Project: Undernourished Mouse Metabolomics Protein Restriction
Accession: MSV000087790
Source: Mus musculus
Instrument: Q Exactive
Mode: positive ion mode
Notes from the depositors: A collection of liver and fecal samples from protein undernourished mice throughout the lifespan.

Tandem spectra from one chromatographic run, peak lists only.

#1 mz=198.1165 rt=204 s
{"ions": [[55.0554, 8], [58.0663, 6], [67.0557, 27], [74.0250, 4], [76.0407, 43], [79.0556, 6], [81.0713, 41], [93.0714, 5], [95.0872, 100], [96.0463, 5], [99.0821, 5], [123.0826, 22], [126.9579, 5], [133.9523, 4], [144.9689, 4], [152.1100, 27], [156.1048, 5], [170.1202, 5], [198.1161, 15]]}

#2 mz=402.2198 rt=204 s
{"ions": [[58.0664, 8], [70.0665, 5], [72.0820, 6], [81.0714, 29], [84.0823, 19], [86.0979, 7], [95.0871, 4], [99.0459, 15], [101.0251, 5], [102.0932, 13], [123.1192, 31], [145.0522, 51], [162.0795, 6], [202.1111, 100], [228.1276, 5], [402.2192, 87]]}

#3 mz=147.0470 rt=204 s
{"ions": [[65.0398, 5], [84.0824, 5], [91.0559, 66], [119.0513, 100], [123.9665, 12], [147.0469, 77]]}

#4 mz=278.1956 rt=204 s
{"ions": [[58.0663, 9], [79.0557, 7], [84.0822, 14], [91.0559, 54], [105.0719, 46], [108.0462, 6], [117.0720, 41], [124.0890, 7], [126.0245, 5], [129.0724, 7], [138.8896, 5], [155.0880, 13], [178.0804, 10], [179.0879, 5], [191.0889, 34], [201.0507, 8], [203.0885, 8], [205.1043, 8], [218.1131, 16], [219.0603, 11], [233.1366, 38], [278.1951, 100]]}

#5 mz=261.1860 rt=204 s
{"ions": [[67.0556, 6], [76.0407, 9], [81.0714, 7], [84.0458, 8], [86.0979, 8], [91.0558, 8], [95.0873, 27], [97.0666, 29], [99.0457, 5], [99.0823, 29], [105.0719, 12], [123.0827, 12], [132.1043, 5], [133.0671, 7], [141.0936, 100], [151.0782, 11], [216.1268, 30]]}

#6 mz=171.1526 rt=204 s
{"ions": [[55.0555, 24], [72.0457, 89], [79.0556, 10], [83.0869, 28], [84.0454, 5], [89.0725, 81], [89.9413, 12], [93.0715, 9], [95.0506, 6], [107.0872, 12], [107.9522, 4], [111.0826, 8], [130.9688, 8], [135.0828, 14], [148.9798, 15], [153.0937, 10], [171.1523, 100]]}

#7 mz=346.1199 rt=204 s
{"ions": [[70.0664, 7], [72.0820, 9], [85.0296, 7], [86.0980, 5], [107.0511, 100], [135.0464, 22], [141.0205, 5], [153.0574, 68]]}

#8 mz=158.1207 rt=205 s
{"ions": [[55.9357, 55], [56.0507, 48], [69.0711, 19], [70.0665, 9], [72.9384, 24], [86.0979, 37], [88.9699, 10], [89.9414, 10], [90.9493, 15], [102.0568, 29], [107.9524, 10], [112.0777, 7], [112.1141, 100], [125.0047, 10], [125.9633, 7], [128.9531, 51], [130.0673, 11], [130.1249, 7], [135.9479, 23], [146.9642, 23], [153.9586, 14], [158.1201, 23]]}

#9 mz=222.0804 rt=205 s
{"ions": [[58.0664, 8], [91.0559, 15], [119.0513, 28], [135.0465, 4], [147.0467, 100]]}

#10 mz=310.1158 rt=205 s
{"ions": [[51.0570, 4], [58.9029, 5], [60.0459, 7], [79.0559, 5], [81.0349, 6], [84.0460, 5], [97.0306, 5], [106.0671, 5], [112.0416, 6], [121.0305, 26], [154.0520, 6], [167.0374, 11], [182.0636, 14], [197.0481, 12], [210.0591, 24], [210.0953, 17], [238.0906, 67], [274.0971, 25], [282.0812, 32], [292.1081, 6], [310.1127, 100]]}

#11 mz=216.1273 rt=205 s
{"ions": [[55.0191, 5], [55.0555, 4], [67.0555, 16], [69.0713, 5], [71.0505, 6], [76.0407, 20], [79.0556, 5], [81.0714, 13], [93.0716, 5], [95.0508, 7], [95.0873, 66], [97.0666, 61], [99.0458, 9], [99.0823, 59], [123.0827, 27], [141.0936, 100], [152.1099, 4], [198.1164, 5], [216.1266, 7]]}

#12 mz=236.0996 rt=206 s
{"ions": [[69.0711, 24], [75.0277, 100], [86.0979, 28], [87.0279, 7], [92.0547, 5], [97.0667, 11], [109.0307, 25], [115.0774, 4], [152.0733, 69], [200.0777, 6], [218.0883, 12], [219.0722, 9], [236.0990, 9]]}

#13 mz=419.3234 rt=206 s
{"ions": [[57.0711, 54], [71.0868, 100], [72.0820, 5], [85.1027, 61], [127.1504, 10], [149.0260, 89]]}

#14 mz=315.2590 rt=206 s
{"ions": [[55.0555, 16], [57.0711, 11], [67.0554, 11], [69.0712, 40], [79.0557, 8], [81.0712, 29], [83.0504, 10], [85.0299, 11], [93.0716, 31], [95.0871, 16], [97.0664, 13], [97.1032, 17], [111.1189, 7], [121.1035, 60], [139.1141, 67], [149.0982, 9], [185.1205, 13], [203.1316, 100], [259.1948, 45], [268.1026, 9], [269.1048, 76], [287.1156, 9]]}

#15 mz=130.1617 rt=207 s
{"ions": [[57.0712, 7], [74.0250, 12], [74.0977, 9], [84.0459, 6], [84.0823, 5], [85.0663, 2], [87.0056, 6], [88.1137, 51], [130.1615, 100]]}

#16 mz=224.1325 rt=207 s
{"ions": [[58.0664, 13], [60.0820, 8], [79.0557, 25], [91.0559, 17], [93.0716, 65], [95.0510, 5], [103.0563, 3], [105.0467, 4], [113.9657, 3], [119.0514, 7], [121.0671, 26], [155.9775, 6], [165.0577, 35], [200.9759, 4], [224.1322, 100]]}

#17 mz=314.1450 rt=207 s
{"ions": [[70.0663, 5], [85.0300, 8], [184.1156, 10], [212.1107, 15], [268.1014, 100], [286.1124, 15]]}

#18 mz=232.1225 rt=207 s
{"ions": [[57.0712, 100], [72.0820, 9], [73.0854, 6], [84.0459, 78], [85.0664, 14], [102.0568, 34], [130.0524, 94], [148.0631, 83], [174.1308, 5], [232.1208, 5]]}

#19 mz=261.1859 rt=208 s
{"ions": [[67.0556, 8], [76.0406, 8], [79.0557, 5], [81.0713, 5], [84.0459, 12], [86.0981, 17], [91.0559, 5], [95.0511, 5], [95.0873, 31], [97.0665, 22], [99.0457, 5], [99.0823, 20], [105.0721, 15], [109.0668, 5], [123.0825, 17], [132.1043, 9], [133.0672, 8], [141.0937, 100], [151.0782, 11], [198.1159, 7], [216.1273, 28]]}

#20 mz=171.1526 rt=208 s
{"ions": [[55.0555, 21], [72.0457, 94], [79.0555, 6], [83.0870, 28], [89.0726, 90], [89.9416, 13], [93.0715, 5], [107.0874, 9], [107.9525, 6], [111.0461, 6], [130.9684, 7], [135.0833, 4], [148.9799, 18], [153.0944, 6], [171.1522, 100]]}

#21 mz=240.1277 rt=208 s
{"ions": [[55.0192, 17], [55.0555, 100], [67.0556, 16], [69.0350, 7], [79.0553, 5], [81.0716, 8], [83.0505, 25], [91.0561, 10], [93.0716, 23], [95.0511, 13], [95.0874, 21], [109.0665, 7], [109.1031, 9], [119.0878, 14], [121.0670, 15], [123.0824, 5], [137.0987, 14], [153.1137, 8], [156.0688, 6], [165.0940, 51], [194.1199, 7], [240.1274, 13]]}

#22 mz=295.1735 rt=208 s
{"ions": [[84.0458, 19], [84.0816, 4], [86.0979, 6], [91.0559, 23], [118.0348, 5], [119.0514, 14], [120.0830, 52], [122.0295, 39], [130.0525, 4], [136.0783, 100], [146.0288, 5], [162.0440, 5], [164.0409, 56], [166.0894, 23], [231.1171, 7], [250.1150, 6], [295.1713, 11]]}

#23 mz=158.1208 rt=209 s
{"ions": [[55.9357, 51], [56.0508, 43], [69.0712, 19], [70.0664, 8], [72.9385, 21], [86.0980, 43], [89.9416, 8], [90.9494, 10], [95.0874, 5], [102.0568, 25], [107.9524, 5], [112.0780, 5], [112.1142, 100], [114.9737, 5], [125.0050, 9], [128.9531, 39], [130.0677, 10], [130.1251, 9], [135.9480, 21], [146.9643, 18], [153.9587, 9], [158.1208, 21]]}

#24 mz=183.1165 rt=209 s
{"ions": [[56.9435, 15], [72.9384, 12], [95.0872, 4], [96.0825, 6], [97.9706, 11], [113.9658, 60], [124.0780, 100], [131.9767, 18], [138.0940, 9], [141.9612, 11], [159.9721, 13], [166.0894, 19], [183.1165, 20]]}

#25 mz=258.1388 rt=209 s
{"ions": [[55.0191, 19], [55.0555, 100], [67.0555, 13], [69.0347, 12], [79.0556, 13], [83.0506, 24], [91.0559, 30], [93.0715, 36], [95.0509, 23], [95.0872, 21], [109.0669, 7], [109.1031, 8], [117.0715, 7], [119.0876, 24], [121.0669, 13], [123.0822, 12], [137.0987, 18], [147.0831, 24], [165.0940, 54], [194.1210, 7], [222.1164, 9], [240.1270, 15]]}

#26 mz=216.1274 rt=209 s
{"ions": [[55.0554, 4], [67.0556, 20], [69.0712, 6], [71.0505, 7], [76.0407, 25], [79.0557, 5], [81.0714, 20], [93.0716, 7], [95.0509, 7], [95.0873, 87], [97.0666, 59], [99.0458, 9], [99.0823, 71], [123.0827, 27], [141.0936, 100], [152.1099, 5], [198.1160, 6], [216.1266, 7]]}

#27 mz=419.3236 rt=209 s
{"ions": [[57.0712, 53], [71.0868, 100], [85.1027, 54], [127.1506, 9], [149.0261, 89]]}

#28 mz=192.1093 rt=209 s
{"ions": [[61.0119, 25], [69.0712, 100], [73.0662, 19], [87.0279, 5], [97.0666, 23], [115.0775, 35], [146.0626, 5], [146.0992, 7], [175.0819, 63]]}

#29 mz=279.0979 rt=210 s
{"ions": [[57.0711, 9], [81.0713, 4], [91.0558, 7], [92.0510, 8], [108.0463, 12], [117.0719, 5], [124.0894, 18], [149.0260, 96], [156.0145, 9], [173.0541, 4], [201.0502, 22], [204.0473, 20], [219.0607, 29], [279.0977, 100]]}

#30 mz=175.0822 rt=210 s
{"ions": [[61.0120, 20], [69.0712, 100], [73.0662, 18], [87.0279, 5], [97.0666, 12], [115.0776, 11]]}

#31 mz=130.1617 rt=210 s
{"ions": [[57.0712, 8], [74.0250, 12], [74.0978, 9], [84.0459, 8], [84.0823, 4], [85.0662, 2], [87.0056, 7], [88.1137, 45], [130.1615, 100]]}

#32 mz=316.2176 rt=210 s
{"ions": [[62.0612, 6], [81.0713, 17], [84.0823, 11], [86.0980, 6], [102.0932, 100], [115.0411, 5], [123.1191, 19], [316.2173, 51]]}

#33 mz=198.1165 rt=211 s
{"ions": [[55.0555, 9], [67.0555, 23], [74.0249, 4], [76.0407, 47], [79.0554, 5], [81.0714, 39], [93.0714, 6], [95.0872, 100], [123.0826, 19], [152.1098, 27], [198.1155, 21]]}

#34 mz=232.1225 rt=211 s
{"ions": [[57.0712, 59], [84.0459, 86], [85.0664, 26], [102.0568, 36], [130.0523, 95], [148.0631, 100], [214.1112, 4], [232.1219, 7]]}

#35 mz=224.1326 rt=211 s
{"ions": [[58.0664, 16], [60.0820, 9], [79.0556, 23], [91.0558, 19], [93.0716, 66], [95.0508, 6], [105.0354, 5], [105.0466, 3], [119.0511, 8], [121.0671, 23], [155.9778, 4], [165.0577, 34], [200.9764, 5], [224.1320, 100]]}

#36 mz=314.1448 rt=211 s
{"ions": [[184.1152, 6], [212.1116, 11], [268.1016, 100], [286.1125, 14]]}

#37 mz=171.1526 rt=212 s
{"ions": [[55.0555, 25], [57.0347, 5], [69.0711, 5], [71.9306, 7], [72.0457, 87], [79.0556, 6], [81.0713, 5], [83.0870, 27], [86.0980, 5], [89.0725, 84], [89.9414, 4], [93.0713, 4], [95.0506, 5], [97.0665, 4], [97.1030, 4], [107.0872, 8], [107.9525, 7], [111.0458, 7], [130.9687, 9], [148.9798, 20], [153.0931, 6], [171.1523, 100]]}

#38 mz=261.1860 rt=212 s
{"ions": [[69.0712, 7], [76.0406, 32], [79.0554, 7], [81.0714, 17], [84.0459, 23], [86.0980, 28], [91.0557, 11], [95.0872, 63], [97.0665, 16], [99.0461, 8], [99.0822, 78], [105.0717, 15], [123.0825, 26], [132.1044, 12], [133.0669, 12], [141.0935, 94], [150.0610, 8], [152.1098, 10], [159.1049, 7], [172.0997, 9], [198.1162, 40], [216.1269, 100]]}

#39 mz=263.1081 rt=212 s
{"ions": [[70.0665, 21], [81.0713, 5], [91.0557, 4], [104.0547, 5], [116.0727, 43], [120.0830, 54], [123.1186, 5], [130.0677, 36], [132.0468, 12], [157.0789, 100], [158.0629, 40], [175.0898, 51], [203.0849, 20], [217.1009, 10], [221.0958, 18], [245.0963, 10], [263.1072, 9]]}

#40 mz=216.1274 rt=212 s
{"ions": [[67.0556, 12], [69.0712, 9], [76.0407, 36], [81.0714, 20], [95.0872, 59], [97.0667, 9], [99.0822, 100], [123.0826, 18], [141.0936, 23], [152.1097, 11], [172.0997, 5], [198.1163, 11], [216.1269, 9]]}

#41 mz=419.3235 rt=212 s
{"ions": [[57.0712, 48], [71.0868, 100], [85.1027, 54], [149.0261, 83]]}

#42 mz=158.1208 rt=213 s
{"ions": [[55.9357, 61], [56.0508, 50], [69.0712, 20], [70.0665, 12], [72.9385, 22], [86.0979, 44], [88.9700, 8], [90.9494, 13], [95.0872, 8], [102.0568, 32], [106.9940, 10], [107.9528, 13], [112.1142, 100], [125.0049, 12], [125.9632, 7], [128.9532, 46], [130.0674, 12], [130.1251, 8], [135.9476, 25], [146.9641, 22], [153.9589, 11], [158.1203, 18]]}

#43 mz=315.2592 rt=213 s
{"ions": [[55.0554, 16], [67.0557, 14], [69.0712, 38], [79.0555, 13], [81.0713, 37], [93.0716, 34], [95.0873, 16], [97.0667, 13], [97.1030, 18], [102.0930, 44], [107.0877, 13], [120.0831, 16], [121.1033, 57], [123.1188, 14], [139.1143, 52], [185.1196, 17], [193.1415, 20], [203.1317, 100], [213.1141, 11], [259.1946, 42], [269.1048, 56], [287.1142, 12]]}

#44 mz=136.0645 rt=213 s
{"ions": [[80.0510, 1], [91.0559, 27], [91.9144, 1], [94.0418, 1], [118.0674, 14], [119.0374, 4], [119.0516, 4], [136.0643, 100]]}

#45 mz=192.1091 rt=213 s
{"ions": [[61.0120, 26], [69.0712, 100], [73.0661, 17], [87.0279, 5], [97.0666, 25], [115.0775, 39], [146.0992, 5], [175.0820, 65]]}

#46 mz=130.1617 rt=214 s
{"ions": [[57.0712, 8], [74.0250, 11], [74.0978, 12], [84.0460, 8], [84.0823, 5], [85.0662, 2], [86.0978, 2], [87.0057, 8], [88.1137, 48], [130.1615, 100]]}

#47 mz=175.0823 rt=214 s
{"ions": [[61.0119, 21], [69.0712, 100], [73.0661, 18], [97.0665, 15], [115.0775, 11]]}

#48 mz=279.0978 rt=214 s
{"ions": [[57.0711, 6], [67.0555, 4], [91.0559, 5], [92.0512, 11], [108.0464, 15], [121.0304, 4], [124.0893, 18], [149.0261, 100], [156.0139, 12], [173.0542, 5], [201.0499, 21], [204.0476, 20], [219.0611, 35], [279.0976, 94]]}

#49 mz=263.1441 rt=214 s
{"ions": [[70.0663, 11], [116.0727, 28], [120.0830, 34], [130.0675, 38], [132.0469, 13], [157.0789, 100], [158.0629, 39], [175.0898, 58], [203.0852, 21], [217.1009, 11], [221.0960, 25], [245.0964, 11], [263.1431, 7]]}

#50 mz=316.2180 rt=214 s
{"ions": [[62.0613, 7], [81.0713, 15], [84.0823, 11], [102.0932, 100], [115.0411, 6], [123.1191, 19], [316.2173, 54]]}

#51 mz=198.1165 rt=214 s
{"ions": [[55.0555, 5], [67.0556, 21], [74.0249, 5], [76.0407, 52], [79.0557, 8], [81.0714, 38], [93.0716, 6], [95.0873, 100], [123.0829, 17], [152.1098, 23], [198.1161, 17]]}

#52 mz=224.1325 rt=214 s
{"ions": [[58.0664, 17], [60.0821, 9], [77.0399, 3], [79.0556, 25], [91.0559, 19], [93.0716, 69], [95.0508, 5], [105.0467, 3], [119.0516, 9], [121.0671, 22], [155.9774, 4], [165.0576, 40], [177.9592, 4], [200.9757, 4], [224.1320, 100]]}

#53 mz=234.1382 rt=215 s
{"ions": [[59.0505, 5], [72.0458, 10], [85.0663, 6], [87.0459, 5], [88.0409, 11], [98.0255, 6], [104.0725, 100], [124.0779, 4], [130.0522, 5], [202.1111, 10], [216.1268, 8], [234.1363, 17]]}

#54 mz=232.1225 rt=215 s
{"ions": [[57.0712, 74], [72.0821, 7], [84.0459, 100], [85.0663, 26], [96.1092, 4], [98.9231, 5], [102.0569, 43], [113.8937, 4], [130.0522, 96], [148.0632, 88], [174.1311, 8]]}

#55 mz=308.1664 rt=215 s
{"ions": [[130.0676, 25], [132.0470, 9], [157.0789, 100], [158.0630, 26], [175.0899, 51], [203.0853, 32], [217.1012, 10], [221.0960, 24], [245.0965, 30], [263.1071, 57]]}

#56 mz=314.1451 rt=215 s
{"ions": [[184.1156, 8], [212.1111, 10], [268.1016, 100], [286.1115, 13]]}

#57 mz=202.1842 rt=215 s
{"ions": [[57.0712, 29], [62.0613, 100], [67.0555, 7], [81.0713, 14], [85.0662, 27], [86.0980, 4], [102.0932, 8], [123.1193, 25], [139.9043, 5], [156.1770, 4], [202.1837, 39]]}

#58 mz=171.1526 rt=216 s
{"ions": [[55.0556, 25], [57.0347, 7], [69.0712, 7], [72.0457, 94], [79.0557, 5], [83.0870, 29], [89.0726, 85], [89.9416, 11], [93.0715, 4], [95.0509, 5], [97.0668, 5], [100.1139, 5], [107.0873, 7], [107.9524, 7], [111.0461, 4], [111.0825, 6], [125.0986, 5], [130.9691, 12], [148.9797, 23], [153.0940, 10], [171.1522, 100]]}

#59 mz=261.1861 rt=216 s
{"ions": [[54.9103, 5], [59.0467, 6], [67.0554, 8], [76.0405, 32], [79.0561, 6], [81.0712, 13], [84.0460, 10], [86.0979, 30], [91.0558, 16], [95.0872, 51], [97.0666, 19], [99.0456, 7], [99.0823, 63], [100.9642, 7], [105.0718, 21], [123.0827, 21], [130.0522, 9], [132.1042, 11], [141.0936, 100], [151.0790, 10], [198.1155, 20], [216.1272, 59]]}

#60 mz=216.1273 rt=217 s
{"ions": [[55.0555, 4], [67.0555, 14], [69.0712, 7], [76.0407, 34], [81.0714, 22], [93.0717, 4], [95.0873, 65], [97.0666, 21], [99.0460, 4], [99.0823, 100], [123.0827, 23], [141.0936, 39], [152.1098, 11], [198.1161, 11], [216.1269, 7]]}
